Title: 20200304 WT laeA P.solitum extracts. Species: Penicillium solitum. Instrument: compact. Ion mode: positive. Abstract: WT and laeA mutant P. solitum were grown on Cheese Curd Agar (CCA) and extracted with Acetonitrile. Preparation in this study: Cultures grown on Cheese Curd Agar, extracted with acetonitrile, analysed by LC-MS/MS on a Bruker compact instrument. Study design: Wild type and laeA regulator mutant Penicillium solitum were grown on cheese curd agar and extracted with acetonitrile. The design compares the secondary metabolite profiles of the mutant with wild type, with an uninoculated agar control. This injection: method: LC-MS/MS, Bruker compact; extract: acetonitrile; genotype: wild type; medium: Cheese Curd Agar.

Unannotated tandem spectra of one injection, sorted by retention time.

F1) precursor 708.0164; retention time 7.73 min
m/e = 595.984,595.633,595.306,339.166,311.169,244.129,242.150,227.103,116.070,101.072
Int. = 24.6,28.2,30.8,15.0,35.6,17.8,10.9,19.1,100.0,22.4

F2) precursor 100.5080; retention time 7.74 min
m/e = 98.986,97.938,96.009,95.951
Int. = 100.0,79.2,52.1,79.2

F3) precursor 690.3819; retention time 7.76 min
m/e = 342.179,339.165,294.150,242.156,227.107,226.086,169.132,120.079,116.070,101.071
Int. = 57.9,36.1,35.9,39.7,49.8,38.1,39.9,47.5,100.0,57.6

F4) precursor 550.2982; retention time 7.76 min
m/e = 286.154,265.152,259.158,258.160,241.130,199.142,187.086,186.128,171.151,159.091
Int. = 29.6,9.5,23.0,100.0,19.8,15.1,18.8,9.9,10.3,20.7

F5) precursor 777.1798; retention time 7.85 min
m/e = 688.851,688.349,638.365,631.838,583.319,340.157,244.127,242.146,226.119,116.071
Int. = 19.5,30.9,21.5,21.5,47.0,21.2,28.7,23.6,17.7,100.0

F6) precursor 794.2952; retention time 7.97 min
m/e = 647.211,403.089,377.097,376.087,340.159,227.102,226.113,183.148,120.082,116.073
Int. = 23.5,68.1,21.1,100.0,39.9,21.3,24.0,20.5,23.1,26.0

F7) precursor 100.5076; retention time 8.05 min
m/e = 97.508
Int. = 100.0

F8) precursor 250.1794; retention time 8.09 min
m/e = 206.931,196.935,195.117,184.925,160.906,133.966,116.961,115.960,113.963,97.968
Int. = 10.0,10.0,9.2,9.1,9.6,22.7,9.3,100.0,20.8,10.8

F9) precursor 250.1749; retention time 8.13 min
m/e = 206.910,199.064,162.924,147.082,144.913,139.977,133.967,115.960,113.962,110.068
Int. = 10.0,9.8,17.1,10.0,16.8,10.4,30.7,100.0,11.2,9.5

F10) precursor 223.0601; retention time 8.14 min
m/e = 209.010,208.029,207.032,192.001,191.002,141.963,127.979,116.970,113.963,97.969
Int. = 39.8,8.1,12.4,11.8,42.6,9.1,8.5,10.0,31.4,100.0

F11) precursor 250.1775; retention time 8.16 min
m/e = 225.044,216.910,188.905,158.093,133.968,132.980,115.958,114.967,114.947,113.964
Int. = 25.0,14.1,15.3,18.4,37.8,16.0,100.0,14.0,16.5,15.8

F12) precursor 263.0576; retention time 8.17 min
m/e = 227.041,227.018,226.040,225.045,219.172,209.011,208.036,207.033,191.004,139.047
Int. = 6.2,5.2,5.1,100.0,6.1,22.3,12.6,43.3,9.1,5.0
